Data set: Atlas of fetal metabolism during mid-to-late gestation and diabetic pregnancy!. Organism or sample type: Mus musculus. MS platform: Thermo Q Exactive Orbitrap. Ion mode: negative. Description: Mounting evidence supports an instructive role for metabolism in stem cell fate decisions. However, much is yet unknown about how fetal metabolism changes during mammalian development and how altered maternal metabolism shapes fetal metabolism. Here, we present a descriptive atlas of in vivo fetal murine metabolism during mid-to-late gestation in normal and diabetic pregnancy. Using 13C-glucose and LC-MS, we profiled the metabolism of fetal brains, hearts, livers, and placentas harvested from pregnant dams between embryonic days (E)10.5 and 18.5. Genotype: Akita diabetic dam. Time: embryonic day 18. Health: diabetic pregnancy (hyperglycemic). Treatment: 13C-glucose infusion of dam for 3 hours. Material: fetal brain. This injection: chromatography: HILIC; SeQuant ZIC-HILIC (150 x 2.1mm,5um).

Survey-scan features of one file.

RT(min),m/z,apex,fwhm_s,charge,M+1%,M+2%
3.26,100.0389,1.4e4,51,-,-,-
3.31,163.0701,9.2e4,41,-,-,-
3.31,257.9237,2.1e4,86,-,-,-
3.31,111.0496,1.6e4,22,-,-,-
3.37,258.9200,6.8e4,99,-,-,-
3.37,254.0791,5.5e4,41,-,-,-
3.37,162.0667,2.9e4,47,-,-,-
3.37,151.0110,2.8e4,25,-,-,-
3.37,182.0449,2.3e4,35,-,-,-
3.37,173.0439,2.3e4,133,-,-,-
3.37,314.1348,1.6e4,51,-,-,-
3.37,112.0155,1.5e4,13,-,-,-
3.37,436.2282,1.3e4,13,-,-,-
3.42,218.1384,1.3e5,41,-,-,-
3.42,223.0746,6.8e4,38,-,-,-
3.42,451.1715,6.2e4,41,1,22,-
3.42,321.0794,5.7e4,38,-,-,-
3.42,436.1127,4.9e4,32,-,-,-
3.42,218.1164,4.2e4,35,-,-,-
3.42,182.9737,4.2e4,329,-,-,-
3.42,257.0767,3.8e4,38,-,-,-
3.42,218.1244,2.9e4,48,-,-,-
3.42,218.1202,2.7e4,48,-,-,-
3.42,103.0021,2.6e4,137,-,-,-
3.42,244.0987,2.6e4,51,-,-,-
3.42,256.0764,2.1e4,35,-,-,-
3.42,322.1066,1.9e4,25,-,-,-
3.42,136.0058,1.7e4,25,-,-,-
3.42,179.0336,1.6e4,25,-,-,-
3.42,438.1100,1.5e4,22,-,-,-
3.42,143.0110,1.3e4,89,-,-,-
3.42,380.9041,1.2e4,22,-,-,-
3.42,640.2764,1.2e4,19,-,-,-
3.47,322.0758,1.9e5,44,1,11,-
3.47,429.1895,1.7e5,41,1,18,-
3.47,218.0660,1.3e5,31,-,-,-
3.47,218.0912,1.0e5,44,-,-,-
3.47,163.0168,9.1e4,29,-,-,-
3.47,218.0936,8.0e4,41,-,-,-
3.47,218.0184,7.4e4,25,-,-,-
3.47,309.1115,6.7e4,44,-,-,-
3.47,456.2334,5.5e4,35,1,22,-
3.47,266.0885,4.8e4,38,-,-,-
3.47,256.0929,3.9e4,38,-,-,-
3.47,379.1708,3.5e4,32,-,-,-
3.47,381.1322,2.9e4,28,-,-,-
3.47,485.1983,2.9e4,25,-,-,-
3.47,392.1182,2.8e4,32,-,-,-
3.47,444.2019,2.2e4,29,-,-,-
3.47,138.9860,2.2e4,108,-,-,-
3.47,407.1451,1.9e4,38,-,-,-
3.47,259.0133,1.7e4,29,-,-,-
3.47,244.1291,1.7e4,28,-,-,-
3.47,134.0067,1.5e4,22,-,-,-
3.47,382.1810,1.4e4,22,-,-,-
3.47,423.1758,1.4e4,22,-,-,-
3.47,237.0540,1.4e4,22,-,-,-
3.52,400.0527,1.8e5,38,1,17,-
3.52,212.0010,1.2e5,19,-,-,-
3.52,262.0663,9.1e4,38,-,-,-
3.52,146.0806,7.7e4,41,-,-,-
3.52,445.1981,6.6e4,35,1,24,-
3.52,194.9046,6.0e4,92,-,-,-
3.52,215.0663,4.9e4,41,-,-,-
3.52,219.0998,4.8e4,41,-,-,-
3.52,399.0565,4.7e4,32,-,-,-
3.52,184.9332,4.6e4,31,-,-,-
3.52,256.0582,4.5e4,41,-,-,-
3.52,182.9954,4.1e4,57,-,-,-
3.52,422.0348,2.7e4,35,-,-,-
3.52,318.0271,2.4e4,32,-,-,-
3.52,470.0437,2.4e4,29,-,-,-
3.52,94.9688,2.2e4,102,-,-,-
3.52,346.0479,2.1e4,25,-,-,-
3.52,481.1763,2.1e4,35,-,-,-
3.52,278.0404,1.9e4,29,-,-,-
3.52,292.0849,1.8e4,35,-,-,-
3.52,372.9696,1.6e4,35,-,-,-
3.52,670.2814,1.5e4,19,-,-,-
3.52,410.1293,1.4e4,28,-,-,-
3.52,186.9640,1.4e4,79,-,-,-
3.52,160.0059,1.3e4,28,-,-,-
3.52,208.0274,1.3e4,22,-,-,-
3.52,473.1531,1.2e4,13,-,-,-
3.57,182.9896,1.5e5,82,-,-,-
3.57,218.0694,1.1e5,28,-,-,-
3.57,459.1944,9.7e4,29,1,22,-
3.57,88.0389,9.1e4,51,-,-,-
3.57,218.1134,8.9e4,44,-,-,-
3.57,184.9667,7.0e4,41,-,-,-
3.57,218.1110,6.8e4,44,-,-,-
3.57,218.0154,6.5e4,32,-,-,-
3.57,188.0550,6.4e4,41,-,-,-
3.57,184.9890,4.9e4,25,-,-,-
3.57,363.1397,2.4e4,13,-,-,-
3.57,344.0576,2.3e4,32,-,-,-
3.57,478.0298,2.3e4,35,-,-,-
3.57,344.1453,1.9e4,35,-,-,-
3.57,221.0288,1.9e4,19,-,-,-
3.57,274.0602,1.6e4,29,-,-,-
